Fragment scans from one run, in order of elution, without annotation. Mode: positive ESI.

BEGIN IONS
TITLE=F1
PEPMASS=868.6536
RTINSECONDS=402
184.0733 11
810.6011 100
868.6499 20
END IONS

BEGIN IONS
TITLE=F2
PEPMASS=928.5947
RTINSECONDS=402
184.0736 14
734.5680 100
760.5873 6
760.6141 2
928.5991 33
END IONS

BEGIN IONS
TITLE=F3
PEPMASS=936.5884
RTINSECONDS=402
184.0742 12
742.5765 100
936.5869 28
END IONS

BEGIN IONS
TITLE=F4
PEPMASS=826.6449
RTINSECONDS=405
184.0733 16
766.5939 4
766.6285 2
768.5919 100
794.6111 2
826.6371 29
END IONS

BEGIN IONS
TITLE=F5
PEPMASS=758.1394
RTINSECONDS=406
125.0014 4
184.0754 100
185.0778 6
END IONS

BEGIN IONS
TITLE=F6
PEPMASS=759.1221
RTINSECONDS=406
125.0013 3
184.0754 100
185.0775 16
186.0791 2
END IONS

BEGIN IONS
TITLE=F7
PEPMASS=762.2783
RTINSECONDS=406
86.0991 2
125.0018 6
184.0753 100
185.0781 42
186.0794 17
760.1469 8
END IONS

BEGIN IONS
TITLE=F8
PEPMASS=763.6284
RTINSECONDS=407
125.0022 3
184.0757 100
185.0786 47
186.0802 34
187.0823 5
761.1473 7
END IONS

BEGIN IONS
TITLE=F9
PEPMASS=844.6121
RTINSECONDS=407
184.0747 24
786.5948 53
834.6026 6
835.6051 13
836.6080 12
837.6042 5
844.6215 100
END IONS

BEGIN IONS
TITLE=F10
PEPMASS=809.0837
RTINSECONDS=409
146.9832 7
184.0738 100
185.0764 7
599.4999 6
600.4881 4
603.5232 6
604.5377 5
625.5105 26
626.5253 13
673.5160 9
674.5244 10
723.5026 9
724.4911 5
749.5089 28
749.5616 3
750.4858 4
750.5223 26
760.5833 71
761.5820 60
762.5866 4
782.5698 67
783.5676 54
784.5786 4
794.5956 5
797.4620 3
797.5050 9
798.5082 12
809.0825 25
END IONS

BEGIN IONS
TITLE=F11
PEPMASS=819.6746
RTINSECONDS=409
184.0742 21
185.0772 3
760.5793 9
761.5872 100
786.5994 9
787.5987 8
END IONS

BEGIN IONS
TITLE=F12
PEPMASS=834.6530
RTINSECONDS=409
86.0986 4
125.0011 9
166.0630 2
184.0740 100
184.8511 4
184.9640 7
185.0696 3
185.1696 4
506.3611 3
524.3699 7
550.3270 4
651.5305 3
831.9241 25
END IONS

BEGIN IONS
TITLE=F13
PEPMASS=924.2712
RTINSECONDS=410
221.0819 1
223.0635 2
265.0214 1
267.0005 2
281.0493 5
297.0838 2
326.9702 1
341.0164 7
355.0698 26
359.0366 1
371.1008 26
415.0357 1
429.0895 21
445.1177 14
463.1307 1
503.1107 3
519.1277 2
519.1541 2
593.1597 1
651.1530 1
782.5872 1
783.5841 1
786.5898 1
836.6028 2
873.1895 1
889.2290 12
921.2687 1
924.2673 100
END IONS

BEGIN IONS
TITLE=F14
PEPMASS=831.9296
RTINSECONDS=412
184.0743 56
185.0791 4
648.5653 4
649.5164 21
772.5602 7
773.5105 20
786.6008 14
810.5988 100
811.6018 94
812.6025 14
END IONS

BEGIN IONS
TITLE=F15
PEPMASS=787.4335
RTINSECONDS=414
86.0986 4
125.0011 10
166.0636 2
184.0739 100
184.8514 5
184.8661 2
184.9637 6
185.0763 33
503.3322 2
524.3698 4
525.3737 5
604.5338 3
785.0800 20
END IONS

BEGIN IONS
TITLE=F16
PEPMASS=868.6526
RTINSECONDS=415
184.0746 11
810.6009 100
868.6534 17
END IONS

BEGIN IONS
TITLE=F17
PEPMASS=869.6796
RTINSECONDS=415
184.0740 11
810.5993 7
811.6036 100
END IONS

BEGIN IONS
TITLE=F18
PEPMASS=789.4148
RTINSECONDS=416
124.9998 3
184.0736 100
185.0763 45
186.0778 30
187.0793 5
786.6005 3
787.0734 7
END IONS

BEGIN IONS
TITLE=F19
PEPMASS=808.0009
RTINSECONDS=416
184.0729 53
185.0770 5
603.5185 2
625.5173 18
749.5064 19
786.5967 86
787.6014 100
788.6013 37
END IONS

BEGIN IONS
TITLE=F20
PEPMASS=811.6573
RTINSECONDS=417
86.0975 3
124.9999 7
184.0734 100
184.9624 2
185.0761 38
524.3708 2
525.3712 3
809.0025 15
END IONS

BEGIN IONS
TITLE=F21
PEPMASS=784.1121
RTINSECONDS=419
124.9997 2
184.0741 100
185.0777 5
END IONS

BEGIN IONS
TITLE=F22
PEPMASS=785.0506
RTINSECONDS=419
124.9996 3
184.0738 100
185.0765 8
723.4850 2
760.5837 4
761.5947 4
782.5659 6
785.0623 8
END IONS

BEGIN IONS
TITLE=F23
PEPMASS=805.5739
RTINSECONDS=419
184.0738 5
185.0774 1
502.2635 1
502.3281 11
503.3315 1
506.2906 1
506.3584 11
507.3740 1
523.3135 1
603.5336 6
622.5417 1
663.4407 4
663.9271 1
664.2726 2
665.4449 1
745.5720 1
746.5171 2
746.5407 1
747.5830 1
765.4594 1
765.4813 1
786.5511 1
786.5969 6
787.6138 1
787.6446 1
802.9950 1
805.5720 100
END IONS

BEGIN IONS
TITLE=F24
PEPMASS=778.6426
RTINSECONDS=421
184.0743 17
637.5558 12
720.5904 100
END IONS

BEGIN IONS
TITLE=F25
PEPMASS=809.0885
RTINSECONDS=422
146.9829 15
184.0739 100
185.0761 4
465.2347 5
603.5339 18
604.5389 14
625.5134 79
626.5174 59
749.5052 94
750.5072 84
786.5990 19
787.6045 17
788.6080 7
805.9828 4
806.9830 3
END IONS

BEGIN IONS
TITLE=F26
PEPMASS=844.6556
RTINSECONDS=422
184.0744 12
786.5980 100
844.6505 14
END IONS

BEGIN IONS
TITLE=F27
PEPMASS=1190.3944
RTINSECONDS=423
184.0732 8
625.5216 4
749.5120 7
758.5711 3
760.5837 3
774.5876 4
774.6093 7
775.6158 4
782.5911 4
783.5687 3
786.5995 100
787.6072 26
788.5929 3
788.6176 4
796.5908 3
806.4660 5
807.5689 4
808.5826 91
809.5835 17
809.6358 4
810.6188 4
811.5895 3
812.6181 5
813.6377 2
832.5754 3
834.5983 4
END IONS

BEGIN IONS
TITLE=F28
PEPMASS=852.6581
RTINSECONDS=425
184.0737 12
793.5098 6
794.6048 100
END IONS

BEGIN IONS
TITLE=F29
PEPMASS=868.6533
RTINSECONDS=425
184.0734 10
810.6003 100
868.6434 25
END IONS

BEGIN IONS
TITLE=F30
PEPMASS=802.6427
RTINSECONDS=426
184.0744 25
185.0758 3
744.5897 100
774.5940 3
775.5963 5
END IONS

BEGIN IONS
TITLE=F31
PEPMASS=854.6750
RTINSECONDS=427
184.0736 11
796.6199 100
END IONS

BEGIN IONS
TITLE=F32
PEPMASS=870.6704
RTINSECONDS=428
184.0745 10
812.6140 100
870.6669 14
END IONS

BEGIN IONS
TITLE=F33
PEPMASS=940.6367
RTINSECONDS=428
184.0728 10
746.6051 100
812.6122 2
858.6072 2
940.6249 31
END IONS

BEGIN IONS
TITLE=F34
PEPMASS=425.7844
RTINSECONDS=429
86.0971 3
163.0165 2
323.2245 6
345.2100 100
346.2149 3
363.2253 2
425.7871 22
END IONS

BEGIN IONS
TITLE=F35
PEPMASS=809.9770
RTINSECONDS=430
184.0739 100
185.0777 2
604.5405 3
616.1769 42
626.5168 8
750.5165 11
759.6334 2
760.6417 3
781.6295 2
782.6222 4
784.5781 2
786.5992 4
787.6123 5
END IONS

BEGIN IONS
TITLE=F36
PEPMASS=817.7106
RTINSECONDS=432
184.0735 27
758.5189 8
759.5598 5
759.6374 100
END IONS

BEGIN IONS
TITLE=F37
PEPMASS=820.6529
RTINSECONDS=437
184.0738 17
762.5990 100
END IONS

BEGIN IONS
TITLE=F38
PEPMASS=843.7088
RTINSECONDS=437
184.0737 19
785.5792 3
785.6521 100
END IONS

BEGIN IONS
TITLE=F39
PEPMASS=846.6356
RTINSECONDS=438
184.0741 12
788.6149 100
END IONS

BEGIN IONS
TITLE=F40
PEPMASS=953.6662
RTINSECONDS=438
184.0726 14
759.6365 100
788.6168 3
953.6660 29
END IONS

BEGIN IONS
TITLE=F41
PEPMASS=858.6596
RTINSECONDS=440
184.0746 14
185.0739 2
675.5387 3
759.5734 2
799.5210 8
799.6054 3
799.6523 2
800.6188 100
833.6357 2
839.5993 2
END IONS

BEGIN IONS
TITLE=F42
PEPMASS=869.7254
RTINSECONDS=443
184.0736 18
811.6669 100
869.7142 15
END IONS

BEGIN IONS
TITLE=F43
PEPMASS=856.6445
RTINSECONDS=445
184.0726 15
797.6207 1
798.6290 14
853.8906 1
856.6413 100
END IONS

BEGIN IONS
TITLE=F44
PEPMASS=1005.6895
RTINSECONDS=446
184.0729 13
810.6048 2
811.5881 7
811.6667 100
1005.6940 24
END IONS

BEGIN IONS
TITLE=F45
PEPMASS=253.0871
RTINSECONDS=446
59.0640 41
88.9389 3
114.9540 3
116.9691 73
134.9796 6
152.9895 2
195.0378 100
END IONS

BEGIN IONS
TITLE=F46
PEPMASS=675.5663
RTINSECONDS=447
59.0634 26
184.0683 1
184.0780 3
313.2892 1
369.3598 1
558.1619 1
571.1841 1
615.1716 1
615.1930 5
616.1611 6
616.1794 1
616.1934 3
617.1808 12
640.6392 2
673.4081 1
675.5670 100
END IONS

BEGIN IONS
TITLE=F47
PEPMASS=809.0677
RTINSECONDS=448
146.9830 8
184.0748 100
571.1896 8
604.5349 10
614.1669 6
615.1900 33
624.5630 9
625.5095 17
625.5670 43
625.6187 5
626.5235 23
626.5825 7
748.5516 9
749.5088 23
749.5523 32
749.5905 24
750.5233 43
750.5898 23
781.5686 9
784.5880 7
785.6044 8
785.6295 9
785.6586 6
786.6025 8
788.6042 9
789.6025 13
795.6193 13
795.6515 7
END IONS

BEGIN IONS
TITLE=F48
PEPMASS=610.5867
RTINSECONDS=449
59.0624 15
149.1330 1
264.2681 6
282.2804 2
355.0679 8
472.3785 2
523.5114 2
534.5338 4
575.4876 1
575.5139 10
610.5925 100
END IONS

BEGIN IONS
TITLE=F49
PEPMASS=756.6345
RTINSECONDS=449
184.0734 4
236.2381 20
254.2513 2
264.2675 5
558.5569 11
560.5685 3
576.5703 50
594.5776 7
615.5667 11
738.6184 100
756.6265 32
END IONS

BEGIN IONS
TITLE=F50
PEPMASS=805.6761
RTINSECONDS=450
124.9979 1
184.0735 28
185.0735 1
361.2684 1
362.2775 1
444.3185 1
622.6016 1
664.5756 1
736.5643 2
746.4610 1
746.6019 2
747.6113 7
763.5945 1
773.6565 2
774.6907 1
787.6781 1
788.6169 2
789.6046 1
790.6184 1
795.5983 1
795.6395 2
796.6202 1
796.6466 2
799.6658 1
799.6868 1
800.6791 2
803.0675 1
805.6750 100
END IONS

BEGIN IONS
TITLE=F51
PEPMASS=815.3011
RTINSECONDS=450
184.0739 100
185.0765 16
813.0222 6
END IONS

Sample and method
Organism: Homo sapiens
Study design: Plasma from patients with treatment-resistant depression undergoing electroconvulsive therapy was profiled by untargeted LC-MS. Samples were taken before the first ECT treatment and about 3 weeks later, before the tenth treatment, to look for biomarkers of treatment response.
Material: blood plasma
Method: QTOF positive mode
Clinical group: treatment-resistant depression
Time: baseline before first ECT
Treatment: electroconvulsive therapy
Dataset: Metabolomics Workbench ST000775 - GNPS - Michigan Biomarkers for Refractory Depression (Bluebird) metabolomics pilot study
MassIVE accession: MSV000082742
